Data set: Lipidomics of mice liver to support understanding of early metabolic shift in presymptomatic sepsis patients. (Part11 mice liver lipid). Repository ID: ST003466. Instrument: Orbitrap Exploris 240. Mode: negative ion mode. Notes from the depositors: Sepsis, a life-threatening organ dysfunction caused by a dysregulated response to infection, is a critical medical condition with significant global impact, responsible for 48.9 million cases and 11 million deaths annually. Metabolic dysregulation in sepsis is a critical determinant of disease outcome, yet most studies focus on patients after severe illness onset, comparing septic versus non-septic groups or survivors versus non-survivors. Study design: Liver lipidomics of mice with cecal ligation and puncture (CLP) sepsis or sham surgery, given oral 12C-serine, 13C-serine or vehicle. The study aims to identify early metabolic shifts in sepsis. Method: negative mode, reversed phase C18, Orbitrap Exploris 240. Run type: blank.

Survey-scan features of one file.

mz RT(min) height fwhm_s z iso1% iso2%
390.871 0.53 7.0e4 3 - - -
216.846 0.55 4.1e5 3 1 9 45
214.849 0.55 3.8e5 3 - - -
242.852 0.55 1.8e5 2 - - -
269.933 0.55 1.8e5 2 - - -
242.898 0.55 1.4e5 3 - - -
223.927 0.55 1.1e5 2 - - -
362.874 0.55 1.1e5 3 - - -
219.950 0.55 8.6e4 3 - - -
224.856 0.56 8.0e4 3 - - -
222.856 0.56 7.7e4 3 - - -
298.943 0.57 9.7e5 3 - - -
452.922 0.57 5.7e5 3 - - -
384.935 0.57 5.5e5 3 - - -
588.897 0.57 5.4e5 2 - - -
650.868 0.57 5.1e5 3 1 14 -
656.884 0.57 2.8e5 2 - - -
306.919 0.57 1.8e5 4 - - -
854.830 0.57 1.8e5 2 - - -
780.826 0.57 1.7e5 3 - - -
724.872 0.57 1.6e5 3 - - -
238.932 0.57 1.5e5 3 - - -
714.843 0.57 1.1e5 2 - - -
598.855 0.57 9.8e4 3 - - -
776.814 0.57 8.8e4 3 - - -
374.906 0.57 8.4e4 3 - - -
792.797 0.57 8.0e4 3 - - -
333.938 0.57 7.7e4 2 - - -
396.891 0.57 7.1e4 3 - - -
734.830 0.57 6.9e4 3 - - -
240.929 0.57 6.5e4 3 - - -
390.892 0.57 6.5e4 3 - - -
842.796 0.57 6.3e4 4 - - -
308.916 0.57 6.1e4 3 - - -
367.906 0.57 5.9e4 5 - - -
248.960 0.58 1.2e6 3 1 3 -
316.948 0.58 9.0e5 3 1 4 -
378.918 0.58 8.2e5 4 1 6 -
582.880 0.58 6.7e5 3 1 12 -
514.893 0.58 6.3e5 3 1 7 -
520.910 0.58 5.3e5 3 - - -
310.931 0.58 5.3e5 5 1 6 -
446.906 0.58 5.1e5 5 1 8 -
576.863 0.58 3.2e5 6 1 17 50
718.855 0.58 3.2e5 3 - - -
644.851 0.58 2.7e5 6 1 9 43
712.838 0.58 2.6e5 5 - - -
786.843 0.58 2.2e5 3 - - -
362.941 0.58 1.6e5 3 - - -
226.966 0.58 1.3e5 7 - - -
640.839 0.58 1.3e5 3 - - -
572.852 0.58 1.2e5 3 - - -
294.954 0.58 1.2e5 5 1 16 -
442.894 0.58 1.1e5 3 - - -
848.814 0.58 1.1e5 3 - - -
368.889 0.58 1.0e5 6 - - -
588.838 0.58 9.4e4 3 - - -
436.877 0.58 9.3e4 4 - - -
254.917 0.58 9.1e4 4 - - -
504.864 0.58 8.8e4 5 - - -
792.858 0.58 8.2e4 3 - - -
452.862 0.58 8.0e4 5 - - -
284.968 0.58 7.8e4 3 - - -
394.891 0.58 7.7e4 5 - - -
666.841 0.58 7.6e4 3 - - -
916.803 0.58 7.3e4 3 - - -
322.904 0.58 6.0e4 5 - - -
656.823 0.58 6.0e4 3 - - -
770.799 0.58 5.9e4 3 - - -
242.943 0.59 6.3e5 9 1 5 -
508.876 0.59 2.8e5 9 1 13 41
708.827 0.59 8.9e4 4 - - -
402.884 0.59 7.8e4 4 - - -
282.989 0.60 1.4e5 3 - - -
384.875 0.60 6.6e4 6 - - -
774.809 0.61 7.8e4 7 - - -
300.902 0.61 7.3e4 7 - - -
566.835 0.61 6.4e4 8 - - -
424.911 0.61 6.4e4 11 - - -
358.987 0.61 5.9e4 3 - - -
638.834 0.62 1.6e5 100 1 16 -
592.837 0.62 6.1e4 7 - - -
311.002 0.63 9.2e4 3 - - -
223.028 0.64 1.0e5 4 - - -
281.010 0.66 2.4e5 3 - - -
570.846 0.66 2.0e5 174 - - -
357.008 0.66 1.4e5 3 - - -
644.790 0.67 6.1e4 13 - - -
385.021 0.71 1.5e5 3 1 23 -
431.026 0.72 6.1e4 3 - - -
355.028 0.74 1.5e6 3 1 19 12
373.953 0.74 2.1e5 3 1 15 40
363.924 0.74 8.7e4 3 - - -
383.982 0.74 7.7e4 3 - - -
232.764 0.75 1.1e5 19 - - -
446.846 0.75 7.4e4 31 - - -
230.766 0.77 6.1e4 21 - - -
234.761 0.78 8.0e4 15 - - -
265.148 0.78 6.8e4 4 - - -
293.176 0.79 1.5e6 3 1 18 -
236.105 0.79 4.0e5 3 1 10 -
221.155 0.79 2.2e5 3 - - -
409.145 0.79 1.8e5 3 - - -
361.163 0.79 9.7e4 3 - - -
423.134 0.79 7.6e4 3 - - -
576.804 0.79 6.2e4 72 - - -
459.040 0.82 1.0e5 5 1 36 30
401.034 0.82 7.1e4 3 - - -
310.870 0.86 1.2e5 110 - - -
378.858 0.86 9.6e4 70 - - -
429.047 0.88 1.2e6 3 1 28 13
447.972 0.88 1.5e5 3 1 37 45
321.904 0.88 1.3e5 762 - - -
437.943 0.88 9.3e4 3 - - -
439.940 0.88 6.3e4 3 - - -
486.882 0.91 6.7e4 97 - - -
434.872 0.92 2.9e5 139 - - -
211.949 0.93 5.7e4 33 - - -
533.059 0.98 6.9e4 6 1 41 -
700.804 0.99 9.1e4 90 - - -
233.155 0.99 9.0e4 4 - - -
313.078 1.00 6.8e4 4 - - -
429.047 1.01 1.7e5 4 1 25 -
418.894 1.01 9.7e4 143 - - -
304.914 1.02 1.2e6 756 - - -
308.907 1.02 7.4e4 161 - - -
508.816 1.02 7.1e4 52 - - -
502.859 1.03 2.6e5 150 - - -
503.066 1.06 1.1e6 3 1 34 19
511.962 1.06 1.0e5 3 1 44 72
532.019 1.06 6.6e4 3 - - -
521.991 1.08 1.5e5 3 1 43 57
632.817 1.09 1.2e5 100 - - -
362.934 1.12 6.4e4 19 - - -
564.830 1.16 8.5e4 86 - - -
294.885 1.20 1.7e5 772 - - -
607.078 1.21 5.8e4 5 - - -
322.887 1.33 8.4e4 175 - - -
563.033 1.39 7.1e4 5 - - -
210.950 1.40 1.1e6 198 - - -
573.390 1.40 1.0e6 4 1 28 4
256.955 1.40 1.0e6 268 - - -
204.974 1.40 1.8e5 221 - - -
641.377 1.40 1.1e5 3 - - -
572.384 1.40 7.0e4 4 - - -
703.348 1.40 6.8e4 4 - - -
577.085 1.41 9.6e5 3 1 47 29
596.010 1.41 1.1e5 4 1 51 73
460.875 1.41 6.6e4 117 - - -
585.981 1.42 1.2e5 3 1 44 79
586.820 1.42 7.5e4 157 - - -
305.917 1.42 7.0e4 99 - - -
212.911 1.45 6.2e4 66 - - -
485.338 1.46 2.4e5 4 1 24 -
410.898 1.50 5.9e4 103 - - -
200.859 1.54 6.7e4 5 - - -
681.296 1.55 1.1e5 3 - - -
313.054 1.55 7.0e4 215 - - -
219.175 1.64 1.7e5 5 1 16 -
296.882 1.69 6.4e4 105 - - -
271.007 1.75 9.3e4 211 - - -
228.960 1.85 1.6e5 155 - - -
239.060 1.99 6.2e4 14 - - -
651.104 2.00 6.3e5 4 1 50 33
660.000 2.00 9.9e4 4 1 65 95
670.029 2.00 7.7e4 5 1 50 -
518.833 2.10 6.1e4 120 - - -
223.839 2.63 5.8e4 72 - - -
249.978 2.64 2.5e5 3 - - -
239.949 2.64 2.0e5 3 - - -
235.926 2.64 2.0e5 3 - - -
229.920 2.64 1.4e5 3 - - -
229.874 2.64 1.4e5 4 - - -
217.866 2.64 1.3e5 19 - - -
352.854 2.64 1.2e5 3 - - -
361.889 2.64 1.2e5 3 - - -
225.897 2.64 1.1e5 6 - - -
365.884 2.64 8.9e4 5 - - -
313.968 2.64 8.1e4 3 - - -
489.829 2.64 7.1e4 21 - - -
219.892 2.64 6.5e4 9 - - -
319.889 2.64 6.5e4 7 - - -
271.921 2.64 6.0e4 5 - - -
225.798 2.64 5.8e4 4 - - -
512.166 2.64 5.8e4 4 - - -
257.955 2.75 5.9e4 23 - - -
725.122 2.91 4.5e5 5 1 62 44
320.886 2.91 8.8e4 130 - - -
736.015 2.91 8.6e4 5 1 72 43
734.018 2.91 7.1e4 5 1 71 -
744.047 2.91 5.8e4 3 1 58 85
313.078 2.92 6.3e4 6 - - -
416.074 3.01 7.0e4 5 1 28 99
482.166 3.13 6.9e4 3 - - -
520.140 3.13 6.1e4 4 - - -
518.142 3.14 6.6e4 3 - - -
681.078 3.37 1.1e5 4 1 55 34
239.949 3.72 8.5e4 3 - - -
361.889 3.72 7.5e4 3 - - -
818.066 3.72 7.4e4 3 1 70 86
808.038 3.73 1.2e5 3 1 64 92
729.177 3.73 6.1e4 5 1 71 -
799.141 3.74 4.3e5 4 1 61 52
249.978 3.92 7.7e5 3 1 8 -
235.926 3.92 6.9e5 3 - - -
215.868 3.92 6.2e5 3 - - -
225.897 3.92 5.6e5 3 - - -
239.949 3.92 5.5e5 3 - - -
205.840 3.92 4.5e5 3 - - -
217.866 3.92 3.7e5 3 - - -
229.921 3.92 2.6e5 3 - - -
231.932 3.92 2.0e5 3 - - -
231.918 3.92 1.8e5 3 - - -
352.854 3.92 1.7e5 4 - - -
227.894 3.92 1.7e5 5 - - -
239.903 3.92 9.4e4 3 - - -
252.927 3.92 9.2e4 3 - - -
313.968 3.92 8.2e4 3 - - -
221.889 3.92 7.4e4 3 - - -
446.102 4.00 1.2e5 5 - - -
444.106 4.00 9.9e4 4 1 22 -
219.892 4.00 6.4e4 17 - - -
352.854 4.20 8.1e4 5 - - -
215.868 4.24 3.3e5 3 - - -
249.978 4.24 3.0e5 3 1 12 -
235.926 4.24 2.5e5 3 - - -
217.866 4.24 2.1e5 3 - - -
239.949 4.24 2.0e5 3 - - -
225.897 4.24 1.8e5 3 - - -
313.968 4.24 7.1e4 3 - - -
755.096 4.39 6.9e4 8 - - -
225.798 4.55 6.4e4 4 - - -
873.159 4.74 2.4e5 5 1 65 65
884.054 4.74 8.3e4 5 1 56 51
239.060 4.75 9.4e4 6 - - -
882.055 4.75 6.2e4 5 1 77 -
249.978 4.84 1.3e6 3 1 7 -
235.926 4.84 1.1e6 3 - - -
239.949 4.84 7.1e5 3 - - -
225.897 4.84 6.8e5 3 - - -
215.868 4.84 4.3e5 3 - - -
217.866 4.84 3.1e5 3 - - -
205.988 4.84 2.5e5 4 - - -
229.921 4.84 2.5e5 3 - - -
227.894 4.84 2.4e5 3 - - -
352.854 4.84 2.0e5 5 - - -
231.932 4.84 2.0e5 3 - - -
231.918 4.84 1.6e5 3 - - -
219.863 4.84 7.4e4 4 - - -
278.828 4.96 6.0e4 17 - - -
249.978 5.10 2.3e5 3 - - -
235.926 5.10 2.3e5 3 - - -
225.897 5.10 2.2e5 3 - - -
217.866 5.10 2.1e5 3 - - -
239.949 5.10 1.9e5 3 - - -
209.834 5.10 1.2e5 5 - - -
241.946 5.10 7.8e4 6 - - -
219.892 5.10 7.6e4 7 - - -
212.911 5.38 6.8e4 5 - - -
249.978 5.79 1.5e5 3 - - -
239.949 5.79 9.1e4 3 - - -
225.897 5.79 8.8e4 3 - - -
828.562 6.06 9.7e4 7 1 51 -
948.180 6.14 1.1e5 7 1 76 50
947.178 6.14 1.0e5 8 - - -
753.542 6.28 6.3e4 7 - - -
239.949 6.51 1.7e5 3 - - -
740.546 6.52 5.4e5 7 1 46 14
808.533 6.53 6.5e4 7 - - -
249.978 6.56 4.0e5 3 1 6 -
235.926 6.56 2.8e5 3 - - -
239.949 6.56 2.4e5 3 - - -
553.233 6.56 2.4e5 4 1 40 92
352.854 6.56 1.8e5 5 - - -
225.897 6.56 1.5e5 3 - - -
229.920 6.56 1.4e5 6 - - -
563.262 6.56 1.3e5 3 - - -
252.927 6.56 1.1e5 3 - - -
361.889 6.56 9.5e4 3 - - -
313.968 6.56 8.3e4 5 - - -
367.906 6.56 7.4e4 4 - - -
576.239 6.56 7.3e4 5 - - -
274.960 6.56 6.9e4 3 - - -
557.227 6.56 6.9e4 5 - - -
512.167 6.56 6.8e4 7 - - -
352.854 6.68 6.4e4 4 - - -
203.087 6.82 1.7e5 4 - - -
203.074 6.82 1.1e5 5 - - -
850.624 6.94 8.8e4 7 - - -
782.637 6.97 4.3e5 9 1 47 13
365.884 7.04 5.8e4 6 - - -
225.897 7.45 1.1e5 3 - - -
225.897 7.54 9.1e4 3 - - -
239.949 7.54 8.9e4 3 - - -
1021.197 8.02 8.1e4 9 1 85 105
206.973 8.08 8.8e6 3 1 4 2
249.978 8.08 3.3e6 3 1 7 -
235.926 8.08 2.1e6 3 - - -
239.949 8.08 2.1e6 3 - - -
221.025 8.08 1.5e6 3 1 6 -
225.897 8.08 1.4e6 3 - - -
215.869 8.08 1.1e6 3 - - -
231.932 8.08 7.9e5 3 - - -
217.866 8.08 7.1e5 3 - - -
229.921 8.08 6.7e5 3 - - -
205.840 8.08 5.5e5 3 - - -
207.837 8.08 5.2e5 4 - - -
231.918 8.08 4.2e5 3 1 6 -
361.889 8.08 3.9e5 3 - - -
341.049 8.08 3.7e5 820 1 14 -
313.968 8.08 2.8e5 3 - - -
252.927 8.08 2.7e5 3 - - -
229.874 8.08 2.6e5 3 - - -
274.960 8.08 2.2e5 3 - - -
246.965 8.08 2.0e5 3 - - -
303.939 8.08 1.8e5 3 - - -
261.892 8.08 1.7e5 12 - - -
209.834 8.08 1.7e5 3 - - -
271.921 8.08 1.6e5 3 - - -
299.919 8.08 1.5e5 5 - - -
365.884 8.08 1.5e5 3 - - -
367.906 8.08 1.4e5 4 - - -
228.846 8.08 1.4e5 62 - - -
221.889 8.08 1.2e5 3 - - -
305.936 8.08 1.2e5 3 - - -
390.872 8.08 1.2e5 3 - - -
512.167 8.08 1.1e5 4 - - -
349.944 8.08 1.1e5 3 - - -
219.892 8.08 1.1e5 3 - - -
504.135 8.08 1.0e5 8 - - -
616.223 8.08 6.7e4 6 - - -
201.071 8.08 6.1e4 35 - - -
351.941 8.08 5.9e4 6 - - -
607.328 8.11 1.2e5 25 - - -
797.604 8.12 1.7e6 10 1 47 14
865.591 8.12 2.4e5 9 1 46 14
927.562 8.12 1.4e5 9 1 55 -
995.548 8.12 1.1e5 8 1 54 -
933.578 8.12 8.5e4 10 1 78 -
787.575 8.13 8.5e4 9 - - -
346.018 8.14 1.7e5 219 1 16 -
796.597 8.14 1.1e5 11 - - -
306.937 8.14 7.3e4 40 - - -
565.281 8.16 5.7e4 22 - - -
220.814 8.19 1.1e5 40 - - -
218.817 8.19 1.1e5 53 - - -
588.819 8.48 6.0e4 7 - - -
709.552 8.75 8.6e4 9 - - -
278.908 8.78 7.1e4 324 - - -
297.869 9.07 6.7e4 138 - - -
257.819 9.08 1.4e5 689 - - -
421.226 9.08 8.1e4 13 - - -
384.875 9.09 6.4e4 64 1 35 -
221.842 9.11 3.6e5 277 - - -
255.822 9.11 1.8e5 301 - - -
502.137 9.11 1.6e5 7 1 26 -
494.106 9.11 1.1e5 21 - - -
429.877 9.11 6.8e4 7 - - -
259.816 9.11 6.3e4 12 - - -
774.808 9.12 6.2e4 15 - - -
288.936 9.13 3.1e5 770 - - -
249.978 9.17 8.3e5 3 1 9 -
219.845 9.17 5.8e5 92 - - -
235.926 9.17 5.0e5 3 - - -
239.949 9.17 4.9e5 3 - - -
215.868 9.17 3.2e5 4 - - -
229.921 9.17 2.7e5 3 - - -
225.897 9.17 2.5e5 3 - - -
231.932 9.17 2.5e5 3 - - -
361.889 9.17 2.5e5 3 - - -
231.917 9.17 2.3e5 3 - - -
217.866 9.17 2.0e5 9 - - -
241.946 9.17 2.0e5 4 - - -
313.968 9.17 1.9e5 3 - - -
252.927 9.17 1.7e5 3 - - -
229.874 9.17 1.5e5 4 - - -
303.939 9.17 1.5e5 3 - - -
205.988 9.17 1.5e5 3 - - -
263.889 9.17 1.3e5 14 - - -
242.898 9.17 1.2e5 39 - - -
512.166 9.17 1.2e5 3 - - -
225.798 9.17 1.1e5 4 - - -
367.906 9.17 1.1e5 3 - - -
504.135 9.17 1.1e5 14 - - -
271.921 9.17 1.1e5 3 - - -
274.960 9.17 1.1e5 3 - - -
299.919 9.17 1.0e5 3 - - -
305.936 9.17 1.0e5 3 - - -
230.843 9.17 9.6e4 40 - - -
227.796 9.17 9.3e4 3 - - -
221.889 9.17 9.3e4 7 - - -
365.884 9.17 8.8e4 5 - - -
239.903 9.17 8.4e4 4 - - -
208.977 9.17 7.4e4 9 - - -
227.894 9.17 6.6e4 4 - - -
489.829 9.17 6.3e4 17 - - -
246.965 9.17 6.2e4 3 - - -
390.873 9.17 6.0e4 15 - - -
231.871 9.17 6.0e4 4 - - -
416.074 9.17 5.8e4 11 - - -
